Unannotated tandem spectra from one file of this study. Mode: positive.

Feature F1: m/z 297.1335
above 30% of base peak | 179.0887
10-30% | 281.1026, 297.1335, 207.1199, 180.0912, 73.0469
below 10% | 282.1041

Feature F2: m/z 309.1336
above 30% of base peak | 219.0834, 293.1022, 309.1336, 73.0468
10-30% | 147.0653, 220.0861, 294.1039
below 10% | 177.0730, 147.0442, 75.0259, 265.1437, 295.1006

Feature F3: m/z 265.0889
above 30% of base peak | 265.0889
10-30% | 249.0575
below 10% | 234.0341, 73.0467, 250.0600, 193.0499, 206.0391

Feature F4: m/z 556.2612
above 30% of base peak | 103.0574, 73.0468, 81.0335
10-30% | 296.1356, 280.1041, 75.0260, 540.2307, 147.0656
below 10% | 155.0520, 129.0728, 245.1021, 324.1667, 104.0588, 556.2612, 224.0956, 295.1274, 170.0756, 145.0677, 297.1369, 117.0729, 541.2315, 129.0364

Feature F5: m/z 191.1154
above 30% of base peak | 112.9375, 114.9346, 92.9922
10-30% | 94.9892, 116.9316, 73.0468
below 10% | 176.0921, 113.9377

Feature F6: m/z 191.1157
above 30% of base peak | 176.0925, 146.0816
10-30% | 191.1157, 177.0934
below 10% | 160.0972, 88.0576, 147.0824, 86.0421, 178.0898, 73.0468

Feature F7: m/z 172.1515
above 30% of base peak | 158.1360, 144.1203
10-30% | 172.1515, 159.1381
below 10% | 145.1223, 118.1046

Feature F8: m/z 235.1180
above 30% of base peak | 117.0731, 191.0918
10-30% | 147.0656, 219.0869, 73.0468
below 10% | 192.0932, 118.0747

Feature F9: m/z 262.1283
above 30% of base peak | 105.0730, 163.0605, 70.0288, 205.1075, 147.0656, 73.0468, 248.1133
10-30% | 174.0945, 217.0949, 117.0366, 88.0757
below 10% | 206.1089, 164.0612, 103.0575, 100.0576, 142.0683, 207.1048, 148.0664, 75.0260, 89.0418, 106.0742, 133.0679

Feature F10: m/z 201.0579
above 30% of base peak | 127.0390
10-30% | 201.0579, 185.0629
below 10% | 113.0233, 128.0426

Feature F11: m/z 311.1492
above 30% of base peak | 193.1045, 73.0468
10-30% | 147.0657, 267.1233, 295.1184, 194.1070
below 10% | 221.1357, 143.0858, 91.0549

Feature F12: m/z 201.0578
above 30% of base peak | 127.0390
10-30% | 201.0578
below 10% | 185.0629, 113.0233, 128.0426

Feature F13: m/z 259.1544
above 30% of base peak | 171.1200, 245.1389, 81.0699
10-30% | 147.0656, 246.1406, 169.1043, 172.1224
below 10% | 73.0468, 149.0450, 247.1371, 259.1544, 142.0808

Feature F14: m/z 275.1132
above 30% of base peak | 185.0629
10-30% | 259.0818, 147.0656, 186.0653
below 10% | 73.0468

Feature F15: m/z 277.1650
above 30% of base peak | 187.1149, 69.0698
10-30% | 261.1337, 73.0468, 188.1168, 115.0752
below 10% | 97.0648, 171.0835, 75.0259, 147.0655, 262.1350

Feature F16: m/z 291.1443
above 30% of base peak | 201.0943, 111.0442
10-30% | 275.1131, 202.0966
below 10% | 73.0469, 141.0730, 75.0261, 112.0475, 276.1147, 185.0629

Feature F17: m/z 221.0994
above 30% of base peak | 131.0492, 205.0681, 73.0469, 221.0994
10-30% | 206.0704
below 10% | 132.0526

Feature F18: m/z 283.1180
above 30% of base peak | 73.0468, 267.0868, 283.1180, 193.0679
10-30% | 268.0883, 239.1281, 151.0573, 179.0886
below 10% | 194.0701, 269.0853, 74.0478, 75.0435

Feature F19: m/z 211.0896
above 30% of base peak | 121.0396, 211.0896, 195.0584
below 10% | 73.0468, 122.0428, 196.0602, 75.0261, 167.0999

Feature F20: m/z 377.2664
above 30% of base peak | 174.1132, 73.0469, 169.1156, 144.1204, 142.1045
10-30% | 128.0891, 216.1599, 315.1911, 72.0807, 59.0312, 70.0652, 100.0578
below 10% | 213.1364, 146.0818, 143.1112, 86.0421, 170.1166, 175.1144, 316.1884, 75.0260, 176.1098, 214.1424

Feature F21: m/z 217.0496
above 30% of base peak | 217.0496
below 10% | 216.0415

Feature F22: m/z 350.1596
above 30% of base peak | 232.1151, 350.1596, 334.1286
10-30% | 73.0468, 335.1316, 233.1178, 160.0752
below 10% | 260.1457, 75.0262, 336.1273, 117.0369

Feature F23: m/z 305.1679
above 30% of base peak | 305.1679
10-30% | 246.1303, 174.0911
below 10% | 60.0443, 73.0468, 289.1364, 245.1230, 232.1151, 215.1177, 247.1335, 202.1225, 132.0836, 233.1266, 86.0601, 175.0945, 274.1622, 75.0260, 290.1380, 116.0528, 248.1294, 303.1515, 173.0831

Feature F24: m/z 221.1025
above 30% of base peak | 147.0658, 103.0575, 205.0713, 177.0764
10-30% | 73.0469, 148.0668
below 10% | 149.0628, 163.0970, 206.0727, 221.1025, 178.0775

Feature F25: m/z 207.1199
above 30% of base peak | 117.0699, 75.0261
10-30% | 119.0855, 145.1012, 207.1199, 191.0888
below 10% | 91.0546, 118.0733, 205.1044, 73.0468, 157.1014

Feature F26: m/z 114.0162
above 30% of base peak | 56.0621, 56.0497, 98.0971, 99.0553, 72.0809, 96.0051, 114.0162
10-30% | 100.1120, 57.0699, 71.0606, 68.9946, 73.0468, 73.0652, 58.0729, 111.1048, 112.1120, 99.1009, 70.0649, 84.0809, 86.0959, 74.0609, 51.0034

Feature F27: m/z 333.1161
above 30% of base peak | 243.0683
10-30% | 317.0870, 211.0418, 73.0468
below 10% | 139.0021, 244.0706, 254.1311, 75.0261, 147.0652, 171.0284

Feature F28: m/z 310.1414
above 30% of base peak | 221.0993, 205.0680
10-30% | 222.1018
below 10% | 295.1180, 249.1305, 206.0702, 73.0468, 261.1305

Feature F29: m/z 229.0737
above 30% of base peak | 140.0320, 103.0575
10-30% | 73.0469
below 10% | 214.0509, 184.0401, 128.0318

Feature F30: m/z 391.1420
above 30% of base peak | 301.0924, 375.1112, 73.0468, 211.0424
10-30% | 302.0945, 75.0260
below 10% | 376.1121, 147.0654, 303.0903, 285.0607, 377.1103
